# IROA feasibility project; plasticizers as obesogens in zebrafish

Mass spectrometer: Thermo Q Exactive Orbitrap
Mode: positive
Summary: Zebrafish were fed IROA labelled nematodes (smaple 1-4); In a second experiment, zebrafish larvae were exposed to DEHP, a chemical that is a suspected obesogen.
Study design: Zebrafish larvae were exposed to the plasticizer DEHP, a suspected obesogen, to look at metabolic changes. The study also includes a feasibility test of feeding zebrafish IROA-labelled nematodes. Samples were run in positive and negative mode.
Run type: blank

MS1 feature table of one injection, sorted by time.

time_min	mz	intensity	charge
9.54	184.624	1.6e4	-
9.54	214.122	5.0e4	1
9.54	181.122	2.7e4	-
9.54	177.113	1.7e4	-
9.55	83.517	6.9e4	-
9.55	221.114	2.0e4	-
9.56	82.019	4.2e4	-
9.56	441.244	2.4e4	-
9.56	89.008	1.9e4	-
9.56	207.123	2.6e4	-
9.57	90.506	6.2e4	-
9.57	73.532	6.1e4	-
9.57	81.015	1.7e4	-
9.58	98.008	1.7e4	-
9.59	103.031	1.3e5	-
9.59	130.159	4.6e4	-
9.59	115.016	2.0e4	-
9.60	227.128	2.4e4	-
9.60	225.111	1.6e4	-
9.60	109.022	1.1e5	-
9.61	174.185	1.3e5	1
9.61	240.193	8.8e4	1
9.61	103.507	1.7e4	-
9.62	179.106	2.8e4	-
9.62	205.083	3.1e4	-
9.63	99.055	9.4e4	-
9.63	141.071	5.1e4	-
9.63	73.532	6.5e4	-
9.63	83.038	4.0e4	-
9.63	123.080	3.7e4	-
9.63	82.519	2.9e4	-
9.63	81.540	1.9e4	-
9.64	205.158	1.6e4	-
9.64	223.169	2.6e4	-
9.64	197.116	1.6e4	-
9.65	73.532	6.1e4	-
9.65	70.514	3.9e4	-
9.65	170.125	1.6e4	-
9.65	345.226	4.9e4	1
9.65	367.208	1.7e4	-
9.66	112.037	2.1e4	-
9.67	161.096	9.5e4	1
9.67	90.550	6.6e4	-
9.67	101.926	1.9e4	-
9.67	90.436	1.6e4	-
9.67	126.548	1.6e4	-
9.68	83.536	6.4e4	-
9.68	147.564	2.1e4	-
9.68	155.106	1.2e5	-
9.69	293.135	2.4e4	-
9.69	109.101	7.7e4	-
9.69	112.520	3.0e4	-
9.69	81.014	2.4e4	-
9.69	147.062	1.3e5	-
9.69	198.128	3.4e4	-
9.69	137.096	2.0e4	-
9.69	252.090	1.9e4	-
9.70	143.106	5.5e4	-
9.70	135.554	4.3e4	-
9.70	295.150	3.4e4	-
9.70	183.065	1.6e4	-
9.70	101.509	1.6e4	-
9.70	165.054	2.6e4	-
9.70	108.022	2.2e4	-
9.71	214.122	5.9e4	-
9.71	125.096	5.4e4	-
9.71	90.507	6.4e4	-
9.71	82.518	2.1e4	-
9.72	176.107	6.4e4	-
9.72	293.171	2.1e4	-
9.72	255.156	1.3e5	1
9.72	250.200	4.0e4	-
9.72	157.122	3.0e4	-
9.73	99.014	7.6e4	-
9.73	269.135	1.9e4	-
9.73	73.532	6.4e4	-
9.74	253.141	2.8e4	-
9.74	249.145	1.6e4	-
9.74	184.123	4.7e4	-
9.74	111.080	1.9e4	-
9.74	99.506	1.8e4	-
9.74	142.948	1.6e4	-
9.75	83.037	5.6e4	-
9.76	83.517	8.3e4	-
9.77	167.107	1.9e4	-
9.77	211.096	6.1e4	-
9.77	251.162	3.1e4	-
9.77	221.115	1.9e4	-
9.77	149.059	6.3e4	-
9.77	82.519	3.0e4	-
9.77	211.169	2.1e4	-
9.78	90.504	7.6e4	-
9.78	73.532	6.3e4	-
9.78	126.005	2.0e4	-
9.78	100.014	1.9e4	-
9.79	217.998	1.7e4	-
9.80	90.550	6.8e4	-
9.80	83.536	6.2e4	-
9.80	73.532	6.9e4	-
9.80	186.109	1.7e4	-
9.81	293.135	1.7e4	-
9.81	237.109	1.7e4	-
9.81	197.117	4.4e4	-
9.81	253.142	2.1e4	-
9.81	99.558	2.2e4	-
9.81	103.526	1.8e4	-
9.82	295.151	2.2e4	-
9.82	323.145	1.6e4	-
9.82	215.127	3.8e4	-
9.83	102.062	8.1e4	-
9.83	103.507	1.7e4	-
9.84	73.532	6.7e4	-
9.84	83.517	7.6e4	-
9.84	173.117	7.1e4	1
9.84	90.507	6.4e4	-
9.86	91.524	1.1e5	-
9.86	94.546	9.8e4	-
9.86	81.014	2.2e4	-
9.86	111.522	7.3e4	-
9.86	83.037	5.0e4	-
9.86	150.559	2.1e4	-
9.87	203.127	1.1e5	1
9.87	139.111	3.8e4	-
9.87	162.067	9.6e4	2
9.87	90.506	5.9e4	-
9.88	102.006	9.6e4	-
9.88	99.014	6.7e4	-
9.88	81.501	1.9e4	-
9.89	106.992	1.7e4	-
9.89	73.532	6.2e4	-
9.89	104.532	4.8e4	-
9.89	171.138	6.9e4	-
9.89	327.217	6.9e4	1
9.89	153.127	4.8e4	-
9.89	192.090	1.6e4	-
9.90	146.499	2.6e4	-
9.90	155.078	2.5e4	-
9.92	105.531	1.7e4	-
9.92	73.532	6.6e4	-
9.92	251.162	4.0e4	-
9.92	91.528	2.9e4	-
9.92	211.169	1.8e4	-
9.93	141.127	3.2e4	-
9.94	442.336	9.3e4	1
9.94	425.311	3.9e4	1
9.94	90.008	1.6e4	-
9.95	447.293	4.1e4	1
9.95	255.121	3.4e4	-
9.95	192.090	1.8e4	-
9.95	139.075	1.8e4	-
9.96	99.055	9.2e4	-
9.96	131.533	7.1e4	-
9.96	132.531	2.9e4	-
9.96	192.107	2.8e4	-
9.96	172.977	1.6e4	-
9.96	102.063	6.6e4	-
9.96	187.147	3.5e4	-
9.97	205.158	7.5e4	-
9.97	81.014	2.2e4	-
9.97	133.556	2.0e4	-
9.97	103.507	1.6e4	-
9.97	286.238	1.6e4	-
9.97	83.037	5.0e4	-
9.97	181.093	2.2e4	-
9.98	90.548	7.9e4	-
9.98	99.080	1.8e4	-
9.98	200.164	3.1e4	-
9.98	101.926	1.7e4	-
9.98	118.046	1.7e4	-
9.99	167.070	2.0e4	-
9.99	102.061	1.0e5	-
9.99	152.016	6.3e4	-
9.99	186.149	3.7e4	-
9.99	83.038	3.4e4	-
9.99	83.536	6.1e4	-
9.99	199.169	1.7e4	-
10.00	91.528	3.6e4	-
10.00	239.162	2.2e4	-
10.00	100.533	1.9e4	-
10.01	90.507	6.5e4	-
10.02	222.146	4.0e4	-
10.02	147.062	1.6e4	-
10.03	114.017	4.9e4	-
10.03	126.005	2.2e4	-
10.03	91.504	3.1e4	-
10.04	151.112	1.2e5	-
10.04	90.507	6.7e4	-
10.04	83.517	6.5e4	-
10.04	212.164	2.4e4	-
10.04	123.116	2.3e4	-
10.04	133.101	5.1e4	-
10.04	237.145	2.4e4	-
10.04	195.101	1.9e4	-
10.05	187.133	4.5e4	-
10.05	230.174	4.0e4	-
10.05	154.070	2.2e4	-
10.05	88.509	2.2e4	-
10.05	155.106	1.2e5	1
10.06	209.115	5.5e4	-
10.06	197.153	2.6e4	-
10.06	81.501	1.9e4	-
10.06	170.125	1.7e4	-
10.06	114.026	1.7e4	-
10.06	119.086	5.5e4	-
10.07	213.146	2.5e4	-
10.07	191.164	2.1e4	-
10.07	195.160	4.0e4	-
10.07	331.248	3.0e4	-
10.07	342.263	2.1e4	-
10.07	295.226	1.7e4	-
10.07	349.257	5.0e4	-
10.07	238.178	4.4e4	-
10.07	214.619	3.9e4	-
10.07	216.195	3.8e4	-
10.07	313.236	2.6e4	-
10.08	73.532	6.8e4	-
10.09	158.190	4.5e4	-
10.09	237.109	3.6e4	-
10.09	145.065	2.4e4	-
10.09	181.093	1.9e4	-
10.09	217.106	1.6e4	-
10.10	81.014	1.6e4	-
10.10	190.003	1.6e4	-
10.11	73.532	6.8e4	-
10.11	90.506	6.5e4	-
10.11	202.216	1.9e4	-
10.11	81.541	1.6e4	-
10.12	90.550	5.6e4	-
10.12	99.559	1.7e4	-
10.12	91.524	1.0e5	-
10.12	183.101	2.1e4	-
10.13	225.111	6.0e4	1
10.13	249.145	1.7e4	-
10.14	82.519	2.8e4	-
10.14	257.147	1.6e4	-
10.15	90.507	6.4e4	-
10.15	171.138	3.2e4	-
10.15	181.086	2.8e4	-
10.15	105.033	1.8e4	-
10.16	183.138	1.6e4	-
10.17	193.120	1.9e4	-
10.18	153.127	2.3e4	-
10.18	81.014	2.2e4	-
10.18	83.517	7.3e4	-
10.18	173.154	1.6e4	-
10.19	99.558	2.0e4	-
10.19	208.190	1.7e4	-
10.19	115.112	2.3e4	-
10.19	311.146	2.1e4	-
10.20	130.522	5.6e4	-
10.20	109.042	6.0e4	-
10.21	95.546	1.6e4	-
10.21	361.190	3.2e4	1
10.21	226.049	2.0e4	-
10.21	511.120	1.7e4	-
10.22	141.127	3.8e4	-
10.22	116.015	1.8e4	-
10.22	81.014	1.7e4	-
10.23	83.517	6.3e4	-
10.23	137.096	1.7e4	-
10.24	155.106	7.3e4	1
10.24	73.532	6.8e4	-
10.24	167.100	1.9e4	-
10.24	207.068	1.6e4	-
10.25	214.619	3.0e4	-
10.25	83.517	7.3e4	-
10.25	349.257	5.7e4	1
10.25	173.117	3.7e4	-
10.25	295.227	2.1e4	-
10.25	89.008	1.7e4	-
10.25	99.044	1.6e4	-
10.25	93.024	3.1e4	-
10.25	147.062	2.7e4	-
10.25	331.248	2.0e4	-
10.26	167.575	2.1e4	-
10.26	103.507	1.9e4	-
10.26	70.514	3.7e4	-
10.27	229.050	2.0e4	-
10.27	129.091	1.9e4	-
10.28	82.019	3.4e4	-
10.28	91.504	2.7e4	-
10.29	123.045	2.4e4	-
10.29	183.101	2.2e4	-
10.29	181.086	2.5e4	-
10.30	90.507	6.1e4	-
10.30	90.550	5.6e4	-
10.30	167.107	1.8e4	-
10.30	83.517	7.3e4	-
10.31	111.537	1.0e5	-
10.31	106.029	5.8e4	-
10.31	70.514	3.5e4	-
10.31	106.992	1.8e4	-
10.31	88.509	1.6e4	-
10.32	73.532	6.6e4	-
10.32	152.054	1.6e4	-
10.33	165.091	4.6e4	-
10.33	143.049	1.7e4	-
10.34	147.080	3.7e4	-
10.34	167.576	2.1e4	-
10.34	73.532	6.2e4	-
10.34	91.528	3.0e4	-
10.34	163.562	1.7e4	2
10.34	119.086	7.2e4	-
10.34	171.116	2.4e4	-
10.34	169.009	1.8e4	-
10.35	153.127	1.8e4	-
10.35	100.534	1.7e4	-
10.36	237.147	3.7e4	-
10.36	505.335	3.3e4	-
10.36	311.146	3.3e4	-
10.36	227.128	5.1e4	-
10.36	211.133	2.8e4	-
10.36	249.109	1.8e4	-
10.37	500.379	1.1e5	1
10.37	483.351	3.8e4	-
10.37	171.138	3.2e4	-
10.37	213.148	2.5e4	-
10.37	195.083	2.2e4	-
10.38	269.135	1.9e4	-
10.38	251.162	2.4e4	-
10.38	99.505	1.9e4	-
10.38	118.984	1.7e4	-
10.39	83.517	7.1e4	-
10.39	618.438	2.1e4	-
10.39	117.102	2.0e4	-
10.40	222.119	1.8e4	-
10.40	427.265	9.8e4	1
10.40	387.274	8.0e4	1
10.40	115.075	2.3e4	-
10.40	242.632	1.9e4	-
10.41	313.197	1.1e5	1
10.41	109.022	1.0e5	-
10.41	308.243	7.9e4	1
10.41	104.507	1.6e4	-
10.41	153.033	1.6e4	-
10.42	102.062	8.7e4	-
10.42	90.506	6.2e4	-
10.42	83.517	6.2e4	-
10.42	90.506	6.1e4	-
10.42	154.070	1.6e4	-
10.43	81.539	1.8e4	-
10.43	142.505	1.6e4	-
10.44	90.009	1.8e4	-
10.44	157.122	3.9e4	-
10.45	73.532	6.8e4	-
10.45	83.037	4.4e4	-
10.45	102.006	1.0e5	-
10.45	90.503	7.1e4	-
10.45	199.133	5.0e4	-
10.45	91.505	2.9e4	-
10.45	153.127	2.1e4	-
10.45	81.501	1.9e4	-
10.46	217.144	7.6e4	1
10.46	169.075	4.8e4	-
10.46	102.062	8.6e4	-
10.47	237.109	4.1e4	-
10.47	169.159	1.7e4	-
10.47	215.127	1.6e4	-
10.47	123.080	7.8e4	-
10.47	181.122	4.6e4	-
10.47	299.109	4.3e4	-
10.47	179.106	2.4e4	-
10.47	277.128	2.0e4	-
10.47	99.014	5.5e4	-
10.48	79.519	1.9e4	-
10.48	387.274	1.0e5	1
10.48	242.632	8.2e4	2
10.48	422.311	4.0e4	1
10.48	369.263	3.1e4	1
10.48	443.238	2.3e4	-
10.48	144.138	2.3e4	-
10.49	103.037	7.4e4	-
10.49	222.118	7.0e4	2
10.49	544.346	4.3e4	1
10.49	90.507	7.2e4	-
10.49	73.532	5.8e4	-
10.49	89.008	1.9e4	-
10.50	229.143	2.3e4	-
10.50	81.014	2.0e4	-
10.50	207.095	1.6e4	-
10.50	156.067	1.8e4	-
10.50	101.926	1.6e4	-
10.50	147.062	4.9e4	-
10.50	183.138	1.7e4	-
10.51	173.117	4.1e4	-
10.51	167.575	2.4e4	-
10.52	90.548	6.5e4	-
10.52	83.517	6.4e4	-
10.52	137.096	1.8e4	-
10.52	139.075	1.8e4	-
10.52	251.064	3.4e4	-
10.52	229.082	2.0e4	-
10.52	158.096	1.6e4	-
10.52	165.091	1.6e4	-
10.53	185.153	2.0e4	-
10.54	75.063	2.3e4	-
10.54	167.107	1.8e4	-
10.54	115.016	2.4e4	-
10.54	73.532	7.0e4	-
10.54	311.146	3.9e4	-
